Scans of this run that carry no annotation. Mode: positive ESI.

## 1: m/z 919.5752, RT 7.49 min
+++, 33-100%: [919.575]
+, 0-8%: [863.512, 916.611, 864.513, 917.612, 279.157, 266.151]

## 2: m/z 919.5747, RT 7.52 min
+++, 33-100%: [919.575]
+, 0-8%: [916.610, 863.512, 917.616, 915.610, 864.518, 123.043]

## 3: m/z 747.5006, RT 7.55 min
+++, 33-100%: [747.501]
++, 8-33%: [745.485]
+, 0-8%: [691.437, 123.042, 387.199, 255.119, 693.456, 209.079, 692.445, 253.106]

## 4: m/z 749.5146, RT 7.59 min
+++, 33-100%: [749.516, 747.500]
+, 0-8%: [746.487, 693.452, 691.440, 123.044, 122.098, 692.435]

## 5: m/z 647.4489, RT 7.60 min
+++, 33-100%: [647.450]
++, 8-33%: [535.324]
+, 0-8%: [536.327, 286.144, 255.122, 122.095, 329.154, 645.540, 123.041, 137.057]

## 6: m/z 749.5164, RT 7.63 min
+++, 33-100%: [749.516, 747.500]
++, 8-33%: [251.093]
+, 0-8%: [687.476, 269.103, 205.086, 693.454, 635.372, 575.354, 252.095]

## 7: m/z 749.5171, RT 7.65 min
+++, 33-100%: [749.517, 747.502]
++, 8-33%: [251.092]
+, 0-8%: [269.103, 687.481, 688.494, 205.085, 635.380, 575.354, 252.097]

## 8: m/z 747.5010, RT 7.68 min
+++, 33-100%: [747.502]
++, 8-33%: [269.103, 251.091, 744.539, 687.477, 745.542]
+, 0-8%: [233.083, 575.356, 688.485, 270.106]

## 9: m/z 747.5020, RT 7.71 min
+++, 33-100%: [747.502, 744.538, 745.543]
++, 8-33%: [251.093, 269.103, 687.478]
+, 0-8%: [387.202, 123.042, 233.082, 223.096]

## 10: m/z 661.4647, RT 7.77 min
+++, 33-100%: [661.464]
++, 8-33%: [225.076, 601.444, 549.337, 658.501, 489.318]
+, 0-8%: [659.504, 602.446, 207.066, 550.342]

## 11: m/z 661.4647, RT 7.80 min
+++, 33-100%: [661.465, 225.076]
++, 8-33%: [658.502, 601.443, 659.502, 489.318, 549.339]
+, 0-8%: [207.066, 602.447, 377.195]

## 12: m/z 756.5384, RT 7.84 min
+++, 33-100%: [756.537]
++, 8-33%: [320.150, 696.515]
+, 0-8%: [644.414, 137.057, 197.081, 584.393, 697.520, 123.041, 209.080]

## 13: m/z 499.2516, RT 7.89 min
+++, 33-100%: [181.086, 123.042, 255.123, 237.111, 223.095, 122.098, 137.059, 235.131, 369.190, 499.253]

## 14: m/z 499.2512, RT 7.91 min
+++, 33-100%: [123.042, 181.082, 255.122, 237.109, 122.095, 195.100, 209.079, 499.250, 223.093, 179.070]

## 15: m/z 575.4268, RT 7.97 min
+++, 33-100%: [575.422]
++, 8-33%: [463.301, 122.098, 123.042, 572.510, 329.157, 255.123]
+, 0-8%: [181.085, 197.080, 209.082]

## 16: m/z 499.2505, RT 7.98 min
+++, 33-100%: [123.042, 255.120, 181.084, 237.110, 179.069, 137.059, 223.095, 122.096, 195.100, 251.127]

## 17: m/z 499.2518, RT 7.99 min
+++, 33-100%: [181.086, 123.043, 237.111, 267.123, 195.100, 235.132, 122.097, 137.058, 309.166, 239.091]

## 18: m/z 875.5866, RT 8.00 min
+++, 33-100%: [875.586]
++, 8-33%: [873.569]
+, 0-8%: [123.043, 873.625, 181.085, 443.232, 872.619, 341.158, 137.059, 209.081]

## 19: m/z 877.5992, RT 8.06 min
+++, 33-100%: [877.600]
++, 8-33%: [875.584]
+, 0-8%: [123.041, 197.080, 459.218, 874.567, 821.547, 211.092, 181.085, 323.114]

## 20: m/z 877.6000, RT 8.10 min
+++, 33-100%: [877.598, 875.583]
+, 0-8%: [123.042, 255.120, 323.110, 137.059, 197.079, 305.104, 455.222, 821.519]

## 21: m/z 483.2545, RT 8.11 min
+++, 33-100%: [122.096, 123.042, 181.084, 237.112, 195.097, 137.058, 255.121]
++, 8-33%: [295.148, 183.062, 235.131]

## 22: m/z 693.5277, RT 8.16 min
+++, 33-100%: [693.527]
++, 8-33%: [329.158, 255.122, 197.079, 237.111, 195.102, 209.076, 123.042, 181.083, 411.271]

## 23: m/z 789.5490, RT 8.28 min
+++, 33-100%: [789.549]
++, 8-33%: [279.086, 786.589, 297.097, 729.530, 787.588]
+, 0-8%: [730.533, 617.402, 123.041, 353.162]

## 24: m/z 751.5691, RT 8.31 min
+++, 33-100%: [751.569]
+, 0-8%: [255.122, 137.058, 469.312, 267.122, 329.157, 123.041, 387.198, 181.083, 237.110]

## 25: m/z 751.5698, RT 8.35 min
+++, 33-100%: [751.570]
+, 0-8%: [123.043, 237.111, 387.199, 469.308, 329.159, 385.188, 255.124, 181.082, 409.221]

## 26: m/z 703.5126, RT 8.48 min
+++, 33-100%: [703.513]
++, 8-33%: [591.386]
+, 0-8%: [123.043, 329.159, 592.396, 181.083, 209.080, 183.063, 255.120, 350.162]

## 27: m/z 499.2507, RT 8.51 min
+++, 33-100%: [123.043, 181.084, 237.110, 137.056, 255.122, 179.106, 195.100, 295.152, 235.133, 193.085]

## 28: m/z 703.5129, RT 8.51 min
+++, 33-100%: [703.512]
++, 8-33%: [255.122, 123.041, 329.157, 591.387, 387.197, 341.158, 399.202, 181.088]
+, 0-8%: [197.081]

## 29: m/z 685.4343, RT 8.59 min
+++, 33-100%: [685.435]

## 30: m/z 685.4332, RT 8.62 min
+++, 33-100%: [685.433]

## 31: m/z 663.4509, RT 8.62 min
+++, 33-100%: [495.265, 551.327, 496.268, 439.203, 607.389]
++, 8-33%: [552.330, 608.393, 663.453]
+, 0-8%: [440.205, 383.140]

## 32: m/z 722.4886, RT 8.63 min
+++, 33-100%: [685.433, 551.327, 607.390, 495.264]
++, 8-33%: [663.451, 686.437, 552.331, 608.394, 496.268, 664.455]

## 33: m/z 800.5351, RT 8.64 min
+++, 33-100%: [138.091, 136.112]
++, 8-33%: [139.094]
+, 0-8%: [140.105, 137.115]

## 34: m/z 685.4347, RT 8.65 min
+++, 33-100%: [685.435]

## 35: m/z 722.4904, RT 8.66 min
+++, 33-100%: [685.435]
++, 8-33%: [686.438, 551.328, 495.266, 607.391]
+, 0-8%: [663.452, 552.333, 608.395, 496.270, 664.457]

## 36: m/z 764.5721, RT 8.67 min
+++, 33-100%: [102.128]
++, 8-33%: [101.070, 123.043, 255.123, 269.138, 385.188, 195.101, 387.200, 209.080, 762.622]

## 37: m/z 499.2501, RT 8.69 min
+++, 33-100%: [123.042, 181.082, 195.100, 295.152, 137.058, 223.096, 255.122, 499.250, 237.111, 183.063]

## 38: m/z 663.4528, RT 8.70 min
+++, 33-100%: [663.462, 495.266, 329.159, 123.042, 255.120]
++, 8-33%: [551.329, 181.085, 223.094, 209.078, 137.055]

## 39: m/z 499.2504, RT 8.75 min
+++, 33-100%: [123.040, 255.121, 237.110, 181.085, 195.098, 137.057, 197.078, 209.081, 179.069, 251.126]

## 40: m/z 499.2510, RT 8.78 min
+++, 33-100%: [123.041, 181.084, 237.111, 223.094, 255.119, 235.130, 195.099, 122.096, 179.069, 121.062]

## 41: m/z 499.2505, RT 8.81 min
+++, 33-100%: [123.042, 237.110, 181.084, 195.100, 209.078, 137.057, 255.120, 122.098, 197.080, 179.069]

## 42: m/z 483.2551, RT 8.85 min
+++, 33-100%: [122.097, 123.041, 195.101, 181.084, 237.109, 223.094, 295.152, 209.077, 179.070, 483.254]

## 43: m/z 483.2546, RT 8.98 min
+++, 33-100%: [122.097, 123.042, 181.085, 237.111, 195.099, 209.079, 483.257, 481.239, 295.151, 223.095]

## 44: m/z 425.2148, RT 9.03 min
+++, 33-100%: [123.042, 237.110, 179.069, 181.083, 295.152, 425.213, 195.100, 209.080, 177.091, 223.095]

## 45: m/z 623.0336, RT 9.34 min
+++, 33-100%: [623.033, 540.005]
++, 8-33%: [558.018, 477.988, 393.971, 475.997, 455.986, 413.974, 415.972, 541.010]

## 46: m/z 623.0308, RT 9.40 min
+++, 33-100%: [623.032, 540.006]
++, 8-33%: [477.991, 558.015, 475.994, 393.971, 455.990, 415.971, 413.978]
+, 0-8%: [541.009]

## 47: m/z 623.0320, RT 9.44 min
+++, 33-100%: [623.032, 540.005]
++, 8-33%: [477.989, 558.017, 475.994, 455.988, 415.974, 393.971, 541.006, 413.976]

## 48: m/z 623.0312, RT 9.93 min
+++, 33-100%: [623.033, 540.006, 477.989]
++, 8-33%: [558.014, 455.987, 475.995, 393.970, 415.974, 413.979, 541.007]

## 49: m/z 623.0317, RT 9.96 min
+++, 33-100%: [623.031, 540.005]
++, 8-33%: [477.989, 558.016, 393.970, 455.987, 475.992, 413.978, 415.971, 541.008]

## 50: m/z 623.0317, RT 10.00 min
+++, 33-100%: [623.032, 540.006]
++, 8-33%: [477.990, 558.017, 475.991, 393.971, 455.989, 541.010, 413.978, 415.973]

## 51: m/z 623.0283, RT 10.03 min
+++, 33-100%: [623.028, 540.002]
++, 8-33%: [477.987, 558.015, 455.986, 475.991, 393.966, 415.972, 413.976, 331.954]

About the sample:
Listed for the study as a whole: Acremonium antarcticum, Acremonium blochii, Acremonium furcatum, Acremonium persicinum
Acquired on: impact HD
Preparation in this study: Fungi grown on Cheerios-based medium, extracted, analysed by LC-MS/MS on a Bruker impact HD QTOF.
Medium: Cheerios-based medium
Method: LC-MS/MS, Bruker impact HD
Title: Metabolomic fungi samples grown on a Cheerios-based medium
